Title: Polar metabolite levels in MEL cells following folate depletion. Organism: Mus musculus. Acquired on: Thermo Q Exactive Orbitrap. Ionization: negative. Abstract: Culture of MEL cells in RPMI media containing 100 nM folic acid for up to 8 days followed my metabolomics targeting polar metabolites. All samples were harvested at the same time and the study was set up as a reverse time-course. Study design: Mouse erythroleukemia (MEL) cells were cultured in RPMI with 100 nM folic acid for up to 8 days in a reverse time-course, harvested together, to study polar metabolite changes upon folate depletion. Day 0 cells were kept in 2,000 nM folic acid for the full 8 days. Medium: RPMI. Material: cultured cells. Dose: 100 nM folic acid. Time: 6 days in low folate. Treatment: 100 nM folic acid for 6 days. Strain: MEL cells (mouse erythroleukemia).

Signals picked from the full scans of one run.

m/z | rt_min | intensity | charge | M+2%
516.115 | 10.40 | 2.8e4 | - | -
260.089 | 10.44 | 3.1e5 | - | -
175.019 | 10.44 | 2.6e5 | - | -
171.042 | 10.44 | 2.3e5 | - | -
471.027 | 10.44 | 1.5e5 | - | -
367.029 | 10.44 | 1.3e5 | - | -
208.047 | 10.44 | 1.0e5 | - | -
96.985 | 10.44 | 9.7e4 | - | -
172.971 | 10.44 | 7.0e4 | - | -
114.937 | 10.44 | 6.3e4 | - | -
269.249 | 10.44 | 6.1e4 | - | -
172.026 | 10.44 | 5.4e4 | - | -
98.967 | 10.48 | 3.5e5 | - | -
363.099 | 10.48 | 2.8e5 | - | -
96.978 | 10.48 | 2.6e5 | - | -
489.995 | 10.48 | 1.7e5 | - | -
399.048 | 10.48 | 1.1e5 | - | -
254.698 | 10.48 | 1.0e5 | - | -
199.171 | 10.48 | 8.9e4 | - | -
166.023 | 10.48 | 7.3e4 | - | -
173.958 | 10.48 | 7.3e4 | - | -
152.036 | 10.48 | 7.0e4 | - | -
498.105 | 10.48 | 6.7e4 | - | -
112.999 | 10.48 | 6.7e4 | - | -
367.034 | 10.48 | 6.1e4 | - | -
293.014 | 10.48 | 5.3e4 | - | -
134.865 | 10.48 | 4.2e4 | - | -
511.964 | 10.50 | 7.1e4 | 1 | -
152.981 | 10.52 | 4.5e5 | - | -
76.970 | 10.52 | 4.1e5 | - | -
95.980 | 10.52 | 4.0e5 | - | -
229.084 | 10.52 | 2.9e5 | 1 | -
135.971 | 10.52 | 2.3e5 | - | -
144.976 | 10.52 | 1.8e5 | - | -
125.900 | 10.52 | 1.3e5 | - | -
295.071 | 10.52 | 1.3e5 | - | -
372.972 | 10.52 | 1.1e5 | - | -
132.868 | 10.52 | 1.0e5 | - | -
233.079 | 10.52 | 9.7e4 | - | -
367.077 | 10.52 | 9.6e4 | - | -
217.017 | 10.52 | 8.7e4 | - | -
370.061 | 10.52 | 8.6e4 | - | -
169.099 | 10.52 | 7.1e4 | - | -
191.108 | 10.52 | 6.4e4 | - | -
154.014 | 10.52 | 5.8e4 | - | -
294.030 | 10.52 | 5.5e4 | - | -
166.044 | 10.52 | 4.9e4 | - | -
72.970 | 10.52 | 4.9e4 | - | -
100.004 | 10.52 | 4.2e4 | - | -
151.052 | 10.52 | 4.2e4 | - | -
91.765 | 10.52 | 3.8e4 | - | -
147.090 | 10.52 | 3.4e4 | - | -
247.031 | 10.56 | 3.9e5 | - | -
419.069 | 10.56 | 3.3e5 | - | -
166.055 | 10.56 | 3.0e5 | - | -
294.994 | 10.56 | 3.0e5 | - | -
321.047 | 10.56 | 2.6e5 | - | -
213.002 | 10.56 | 1.7e5 | - | -
130.999 | 10.56 | 1.7e5 | - | -
313.005 | 10.56 | 1.5e5 | - | -
173.017 | 10.56 | 1.5e5 | - | -
390.983 | 10.56 | 1.2e5 | - | -
425.005 | 10.56 | 7.5e4 | - | -
127.898 | 10.56 | 7.0e4 | - | -
293.998 | 10.56 | 6.8e4 | - | -
389.035 | 10.56 | 6.1e4 | - | -
369.023 | 10.56 | 5.9e4 | - | -
246.978 | 10.56 | 5.8e4 | - | -
131.072 | 10.56 | 5.7e4 | - | -
241.013 | 10.56 | 5.1e4 | - | -
174.014 | 10.56 | 4.6e4 | - | -
228.029 | 10.56 | 4.6e4 | - | -
166.997 | 10.56 | 4.3e4 | - | -
164.036 | 10.56 | 3.8e4 | - | -
142.999 | 10.60 | 2.5e5 | - | -
337.042 | 10.60 | 1.7e5 | - | -
423.041 | 10.60 | 1.4e5 | - | -
405.030 | 10.60 | 1.4e5 | - | -
105.936 | 10.60 | 1.1e5 | - | -
343.030 | 10.60 | 1.0e5 | - | -
294.180 | 10.60 | 9.0e4 | - | -
286.058 | 10.60 | 8.9e4 | - | -
353.038 | 10.60 | 7.7e4 | - | -
120.973 | 10.60 | 6.0e4 | - | -
224.057 | 10.60 | 5.9e4 | - | -
168.955 | 10.60 | 5.9e4 | - | -
190.932 | 10.60 | 5.8e4 | - | -
242.068 | 10.60 | 5.7e4 | - | -
249.027 | 10.60 | 5.6e4 | - | -
154.948 | 10.60 | 5.2e4 | - | -
366.069 | 10.60 | 5.2e4 | - | -
175.087 | 10.60 | 5.2e4 | - | -
107.934 | 10.60 | 5.2e4 | - | -
327.035 | 10.60 | 5.0e4 | - | -
192.974 | 10.60 | 4.9e4 | - | -
159.067 | 10.60 | 4.7e4 | - | -
250.948 | 10.60 | 3.9e4 | - | -
146.971 | 10.60 | 3.7e4 | - | -
90.028 | 10.60 | 3.6e4 | - | -
86.025 | 10.60 | 3.1e4 | - | -
137.941 | 10.60 | 2.9e4 | - | -
140.012 | 10.63 | 3.2e5 | - | -
163.025 | 10.63 | 2.8e5 | - | -
175.019 | 10.63 | 1.7e5 | - | -
122.968 | 10.63 | 1.2e5 | - | -
380.049 | 10.63 | 1.1e5 | - | -
200.021 | 10.63 | 1.1e5 | - | -
102.028 | 10.63 | 8.1e4 | - | -
232.925 | 10.63 | 8.1e4 | - | -
156.944 | 10.63 | 8.0e4 | - | -
335.027 | 10.63 | 7.7e4 | - | -
258.922 | 10.63 | 5.1e4 | - | -
190.950 | 10.63 | 5.0e4 | - | -
157.051 | 10.63 | 3.7e4 | - | -
116.935 | 10.63 | 3.2e4 | - | -
390.038 | 10.67 | 4.6e5 | - | -
133.015 | 10.67 | 3.7e5 | - | -
116.960 | 10.67 | 2.0e5 | - | -
201.052 | 10.67 | 2.0e5 | - | -
336.063 | 10.67 | 1.3e5 | - | -
184.048 | 10.67 | 9.1e4 | - | -
160.950 | 10.67 | 9.1e4 | - | -
253.218 | 10.67 | 7.6e4 | - | -
167.998 | 10.67 | 6.2e4 | - | -
114.952 | 10.67 | 5.3e4 | - | -
173.082 | 10.67 | 5.3e4 | - | -
265.021 | 10.67 | 4.8e4 | - | -
156.067 | 10.67 | 4.7e4 | - | -
118.051 | 10.67 | 4.5e4 | - | -
123.057 | 10.67 | 4.0e4 | - | -
408.048 | 10.71 | 4.5e5 | - | -
426.058 | 10.71 | 1.4e5 | - | -
310.980 | 10.71 | 8.9e4 | - | -
421.041 | 10.71 | 8.7e4 | - | -
266.089 | 10.71 | 6.7e4 | - | -
125.036 | 10.71 | 5.2e4 | - | -
190.973 | 10.71 | 3.8e4 | - | -
185.119 | 10.71 | 2.7e4 | - | -
406.033 | 10.75 | 2.6e5 | - | -
424.043 | 10.75 | 2.2e5 | - | -
219.063 | 10.75 | 1.9e5 | - | -
330.954 | 10.75 | 1.7e5 | - | -
125.901 | 10.75 | 1.7e5 | - | -
326.990 | 10.75 | 1.6e5 | - | -
250.973 | 10.75 | 1.6e5 | - | -
366.976 | 10.75 | 1.1e5 | - | -
451.051 | 10.75 | 9.9e4 | - | -
322.045 | 10.75 | 9.9e4 | - | -
112.012 | 10.75 | 9.7e4 | - | -
188.021 | 10.75 | 6.9e4 | - | -
205.000 | 10.75 | 5.8e4 | - | -
435.056 | 10.75 | 5.2e4 | - | -
140.036 | 10.75 | 4.5e4 | - | -
191.109 | 10.75 | 4.3e4 | - | -
424.056 | 10.75 | 3.2e4 | - | -
519.053 | 10.75 | 2.7e4 | - | -
502.952 | 10.77 | 1.6e5 | 1 | 15
314.906 | 10.79 | 4.4e5 | - | -
118.952 | 10.79 | 3.5e5 | - | -
103.004 | 10.79 | 3.3e5 | - | -
254.914 | 10.79 | 3.3e5 | - | -
273.002 | 10.79 | 3.2e5 | - | -
96.978 | 10.79 | 2.1e5 | - | -
98.974 | 10.79 | 1.8e5 | - | -
512.824 | 10.79 | 1.7e5 | - | -
136.962 | 10.79 | 1.6e5 | - | -
245.972 | 10.79 | 1.4e5 | - | -
198.918 | 10.79 | 1.4e5 | - | -
281.249 | 10.79 | 1.3e5 | - | -
404.055 | 10.79 | 1.2e5 | - | -
246.074 | 10.79 | 1.2e5 | - | -
434.866 | 10.79 | 1.0e5 | - | -
261.027 | 10.79 | 9.3e4 | - | -
228.063 | 10.79 | 8.5e4 | - | -
532.843 | 10.79 | 8.0e4 | - | -
280.037 | 10.79 | 7.8e4 | - | -
296.984 | 10.79 | 7.7e4 | - | -
136.950 | 10.79 | 7.7e4 | - | -
232.903 | 10.79 | 7.4e4 | - | -
476.960 | 10.79 | 7.4e4 | - | -
196.951 | 10.79 | 7.1e4 | - | -
168.082 | 10.79 | 7.1e4 | - | -
370.980 | 10.79 | 6.9e4 | - | -
143.072 | 10.79 | 6.2e4 | - | -
189.005 | 10.79 | 5.3e4 | - | -
96.944 | 10.79 | 5.2e4 | - | -
97.001 | 10.79 | 5.0e4 | - | -
510.861 | 10.79 | 4.5e4 | - | -
220.900 | 10.79 | 4.2e4 | - | -
292.924 | 10.83 | 4.6e5 | - | -
133.009 | 10.83 | 3.8e5 | - | -
412.884 | 10.83 | 3.7e5 | - | -
71.014 | 10.83 | 2.8e5 | - | -
423.024 | 10.83 | 2.3e5 | - | -
314.994 | 10.83 | 1.8e5 | - | -
334.881 | 10.83 | 1.7e5 | - | -
180.952 | 10.83 | 1.2e5 | - | -
401.017 | 10.83 | 1.1e5 | - | -
403.557 | 10.83 | 1.1e5 | - | -
270.987 | 10.83 | 1.0e5 | - | -
261.039 | 10.83 | 8.4e4 | - | -
378.983 | 10.83 | 8.4e4 | - | -
252.925 | 10.83 | 7.2e4 | - | -
336.888 | 10.83 | 7.2e4 | - | -
312.978 | 10.83 | 7.1e4 | - | -
406.046 | 10.83 | 6.4e4 | - | -
467.046 | 10.83 | 5.8e4 | - | -
156.949 | 10.83 | 4.9e4 | - | -
96.938 | 10.83 | 4.9e4 | - | -
193.036 | 10.83 | 4.9e4 | - | -
330.881 | 10.83 | 4.5e4 | - | -
87.045 | 10.83 | 3.3e4 | - | -
221.061 | 10.87 | 4.8e5 | - | -
386.017 | 10.87 | 1.5e5 | - | -
133.031 | 10.87 | 8.7e4 | - | -
266.968 | 10.87 | 7.3e4 | - | -
611.149 | 10.87 | 7.0e4 | - | -
177.005 | 10.87 | 5.8e4 | - | -
135.045 | 10.87 | 4.4e4 | - | -
118.051 | 10.87 | 4.1e4 | - | -
332.032 | 10.90 | 3.7e5 | - | -
348.027 | 10.90 | 3.2e5 | - | -
350.042 | 10.90 | 2.7e5 | - | -
230.992 | 10.90 | 2.0e5 | - | -
371.539 | 10.90 | 1.8e5 | - | -
154.997 | 10.90 | 1.6e5 | - | -
125.900 | 10.90 | 1.4e5 | - | -
252.974 | 10.90 | 1.3e5 | - | -
744.089 | 10.90 | 1.2e5 | - | -
157.087 | 10.90 | 1.1e5 | - | -
254.698 | 10.90 | 9.3e4 | - | -
430.117 | 10.90 | 8.1e4 | - | -
629.139 | 10.90 | 8.1e4 | - | -
206.031 | 10.90 | 5.7e4 | - | -
143.035 | 10.90 | 3.8e4 | - | -
106.023 | 10.90 | 2.8e4 | - | -
71.014 | 10.94 | 4.5e5 | - | -
316.955 | 10.94 | 3.2e5 | - | -
260.026 | 10.94 | 3.1e5 | - | -
308.993 | 10.94 | 3.1e5 | - | -
132.963 | 10.94 | 2.6e5 | - | -
133.055 | 10.94 | 2.5e5 | - | -
238.978 | 10.94 | 1.9e5 | - | -
387.012 | 10.94 | 1.6e5 | - | -
98.025 | 10.94 | 1.3e5 | - | -
133.023 | 10.94 | 1.3e5 | - | -
199.002 | 10.94 | 1.2e5 | - | -
314.966 | 10.94 | 1.1e5 | - | -
159.011 | 10.94 | 8.4e4 | - | -
144.067 | 10.94 | 7.3e4 | - | -
119.017 | 10.94 | 7.0e4 | - | -
175.033 | 10.94 | 6.9e4 | - | -
232.925 | 10.94 | 6.0e4 | - | -
272.993 | 10.94 | 5.0e4 | - | -
308.969 | 10.94 | 4.4e4 | - | -
125.025 | 10.94 | 4.1e4 | - | -
321.065 | 10.98 | 4.0e5 | - | -
110.025 | 10.98 | 3.9e5 | - | -
161.046 | 10.98 | 2.7e5 | - | -
445.055 | 10.98 | 1.8e5 | - | -
235.992 | 10.98 | 1.6e5 | - | -
277.034 | 10.98 | 1.4e5 | - | -
235.014 | 10.98 | 1.4e5 | - | -
395.065 | 10.98 | 1.0e5 | - | -
201.039 | 10.98 | 9.4e4 | - | -
723.918 | 10.98 | 9.2e4 | - | -
80.965 | 10.98 | 7.9e4 | - | -
325.042 | 10.98 | 7.6e4 | - | -
113.036 | 10.98 | 7.5e4 | - | -
320.068 | 10.98 | 7.4e4 | - | -
285.019 | 10.98 | 5.1e4 | - | -
91.745 | 10.98 | 3.4e4 | - | -
134.047 | 11.02 | 4.3e5 | - | -
96.978 | 11.02 | 2.3e5 | - | -
587.982 | 11.02 | 1.8e5 | - | -
311.470 | 11.02 | 1.3e5 | - | -
256.237 | 11.02 | 1.1e5 | - | -
187.098 | 11.02 | 4.5e4 | - | -
512.979 | 11.02 | 4.4e4 | - | -
625.938 | 11.06 | 4.8e5 | 1 | 22
603.968 | 11.06 | 4.3e5 | - | -
152.928 | 11.06 | 3.2e5 | - | -
228.028 | 11.06 | 3.0e5 | - | -
525.465 | 11.06 | 3.0e5 | - | -
535.949 | 11.06 | 2.9e5 | 2 | -
532.450 | 11.06 | 2.6e5 | - | -
770.478 | 11.06 | 2.6e5 | 2 | -
565.962 | 11.06 | 2.5e5 | 2 | -
528.461 | 11.06 | 2.2e5 | - | -
312.464 | 11.06 | 2.1e5 | - | -
549.939 | 11.06 | 2.0e5 | 1 | -
311.170 | 11.06 | 2.0e5 | - | -
506.040 | 11.06 | 2.0e5 | - | -
641.916 | 11.06 | 1.9e5 | - | -
476.991 | 11.06 | 1.4e5 | - | -
778.467 | 11.06 | 1.2e5 | - | -
576.951 | 11.06 | 8.5e4 | - | -
506.363 | 11.06 | 8.5e4 | - | -
583.917 | 11.06 | 8.3e4 | - | -
513.975 | 11.06 | 7.9e4 | - | -
584.941 | 11.06 | 7.9e4 | - | -
506.291 | 11.06 | 6.9e4 | - | -
408.882 | 11.06 | 6.2e4 | - | -
166.015 | 11.06 | 3.9e4 | - | -
517.213 | 11.06 | 3.9e4 | - | -
506.303 | 11.08 | 4.2e4 | - | -
545.970 | 11.10 | 3.9e5 | 1 | -
203.068 | 11.10 | 3.7e5 | - | -
792.051 | 11.10 | 3.6e5 | - | -
535.038 | 11.10 | 3.3e5 | - | -
383.028 | 11.10 | 3.0e5 | - | -
158.926 | 11.10 | 2.9e5 | - | -
307.032 | 11.10 | 2.2e5 | - | -
392.905 | 11.10 | 1.9e5 | - | -
781.464 | 11.10 | 1.8e5 | - | -
264.976 | 11.10 | 1.7e5 | - | -
271.966 | 11.10 | 1.7e5 | - | -
126.500 | 11.10 | 1.5e5 | - | -
573.951 | 11.10 | 1.3e5 | - | -
789.454 | 11.10 | 1.2e5 | - | -
583.967 | 11.10 | 1.1e5 | - | -
463.971 | 11.10 | 1.1e5 | - | -
281.464 | 11.10 | 1.0e5 | - | -
290.968 | 11.10 | 9.6e4 | - | -
357.072 | 11.10 | 8.7e4 | - | -
505.689 | 11.10 | 8.4e4 | - | -
576.923 | 11.10 | 7.9e4 | - | -
297.154 | 11.10 | 7.7e4 | - | -
158.922 | 11.10 | 7.7e4 | - | -
274.141 | 11.10 | 7.2e4 | - | -
260.860 | 11.10 | 7.1e4 | - | -
933.023 | 11.10 | 6.3e4 | - | -
501.219 | 11.10 | 5.7e4 | - | -
487.202 | 11.10 | 5.5e4 | - | -
515.234 | 11.10 | 4.3e4 | - | -
217.036 | 11.13 | 4.6e5 | - | -
546.504 | 11.13 | 2.8e5 | 2 | -
505.958 | 11.13 | 2.6e5 | - | -
421.105 | 11.13 | 1.4e5 | - | -
252.993 | 11.13 | 1.1e5 | - | -
554.494 | 11.13 | 7.8e4 | - | -
563.936 | 11.13 | 7.8e4 | - | -
322.997 | 11.13 | 6.9e4 | - | -
384.052 | 11.13 | 4.1e4 | - | -
325.185 | 11.17 | 2.2e5 | - | -
135.035 | 11.17 | 1.9e5 | - | -
88.988 | 11.17 | 1.9e5 | - | -
439.098 | 11.17 | 1.1e5 | - | -
170.997 | 11.17 | 9.1e4 | - | -
347.061 | 11.17 | 8.8e4 | - | -
284.066 | 11.17 | 8.8e4 | - | -
448.006 | 11.17 | 8.5e4 | - | -
171.067 | 11.17 | 8.3e4 | - | -
323.030 | 11.17 | 8.2e4 | - | -
533.207 | 11.17 | 8.2e4 | - | -
505.604 | 11.17 | 5.3e4 | - | -
134.988 | 11.17 | 4.8e4 | - | -
602.998 | 11.17 | 4.5e4 | - | -
173.082 | 11.17 | 3.1e4 | - | -
211.002 | 11.21 | 3.0e5 | - | -
75.009 | 11.21 | 2.8e5 | - | -
419.025 | 11.21 | 8.9e4 | - | -
382.040 | 11.21 | 8.3e4 | - | -
135.082 | 11.21 | 8.2e4 | - | -
272.001 | 11.21 | 7.8e4 | - | -
168.082 | 11.21 | 7.0e4 | - | -
519.192 | 11.21 | 6.8e4 | - | -
96.985 | 11.21 | 6.7e4 | - | -
424.978 | 11.21 | 3.5e4 | - | -
187.098 | 11.21 | 3.0e4 | - | -
415.038 | 11.25 | 4.0e5 | 1 | -
587.033 | 11.25 | 2.3e5 | - | -
349.023 | 11.25 | 2.3e5 | - | -
406.033 | 11.25 | 1.4e5 | - | -
152.987 | 11.25 | 1.4e5 | - | -
172.002 | 11.25 | 1.3e5 | - | -
424.043 | 11.25 | 1.3e5 | - | -
309.993 | 11.25 | 1.2e5 | - | -
328.938 | 11.25 | 1.2e5 | - | -
304.983 | 11.25 | 1.1e5 | - | -
346.949 | 11.25 | 1.1e5 | - | -
456.994 | 11.25 | 1.1e5 | - | -
233.031 | 11.25 | 8.0e4 | - | -
685.012 | 11.25 | 5.7e4 | - | -
137.941 | 11.25 | 4.6e4 | - | -
317.100 | 11.25 | 4.6e4 | - | -
182.059 | 11.25 | 4.2e4 | - | -
404.030 | 11.25 | 3.9e4 | - | -
163.062 | 11.25 | 3.8e4 | - | -
127.040 | 11.25 | 3.4e4 | - | -
309.507 | 11.29 | 4.6e5 | 2 | -
425.040 | 11.29 | 3.8e5 | - | -
390.038 | 11.29 | 3.5e5 | - | -
228.997 | 11.29 | 1.6e5 | - | -
389.018 | 11.29 | 1.2e5 | - | -
125.900 | 11.29 | 1.1e5 | - | -
381.032 | 11.29 | 9.2e4 | - | -
134.978 | 11.29 | 7.1e4 | - | -
157.012 | 11.29 | 6.3e4 | - | -
620.024 | 11.29 | 6.0e4 | - | -
